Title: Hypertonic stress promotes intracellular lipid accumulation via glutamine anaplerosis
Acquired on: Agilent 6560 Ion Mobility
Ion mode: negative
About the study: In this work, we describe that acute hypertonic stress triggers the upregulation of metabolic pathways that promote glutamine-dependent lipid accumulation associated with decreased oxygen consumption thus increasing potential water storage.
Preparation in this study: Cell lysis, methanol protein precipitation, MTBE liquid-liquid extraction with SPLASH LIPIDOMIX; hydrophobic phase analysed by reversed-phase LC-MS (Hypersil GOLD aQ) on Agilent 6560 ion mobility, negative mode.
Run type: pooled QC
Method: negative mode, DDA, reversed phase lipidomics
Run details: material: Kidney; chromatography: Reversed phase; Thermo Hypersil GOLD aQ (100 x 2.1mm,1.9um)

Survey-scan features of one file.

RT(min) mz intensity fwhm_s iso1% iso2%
11.99 1553.078 3.7e3 21 93 -
12.00 1604.101 6.2e3 9 - -
12.00 1607.106 4.3e3 11 - -
12.02 700.492 6.8e3 18 - -
12.02 1568.082 3.8e3 9 97 -
12.03 1605.106 5.5e3 11 - -
12.05 696.496 9.0e3 8 49 -
12.05 830.501 4.2e3 5 60 -
12.05 1522.060 4.2e3 13 - -
12.06 1549.080 6.2e3 18 - -
12.06 1606.106 5.8e3 11 - -
12.06 508.475 5.2e3 8 - -
12.07 895.569 9.8e3 9 - -
12.07 872.560 7.2e3 6 - -
12.07 1537.058 4.0e3 12 104 -
12.08 1550.080 4.0e3 19 - -
12.09 841.521 6.9e3 20 - -
12.10 1548.078 6.3e3 16 - -
12.10 1529.078 5.1e3 22 - -
12.12 535.493 4.0e3 6 - -
12.12 1575.087 3.8e3 14 - -
12.12 1539.079 3.6e3 16 - -
12.13 1504.068 7.2e3 10 99 -
12.13 1519.082 4.1e3 12 - -
12.14 1276.042 6.8e3 6 95 42
12.14 1570.102 4.2e3 12 101 -
12.14 1530.078 9.5e3 9 90 -
12.14 1611.105 9.3e3 7 97 52
12.14 534.489 7.6e3 7 - -
12.15 1489.069 8.6e3 10 90 57
12.15 1514.074 4.7e3 9 - -
12.15 1651.101 3.9e3 8 80 55
12.16 1627.100 4.5e3 13 79 64
12.16 1430.079 3.6e3 9 82 -
12.16 1522.100 7.9e3 10 89 49
12.16 1541.098 7.4e3 9 110 -
12.17 751.515 8.7e3 6 - -
12.18 1488.063 5.5e3 7 - -
12.18 902.591 4.5e3 15 - -
12.19 848.577 4.6e3 10 - -
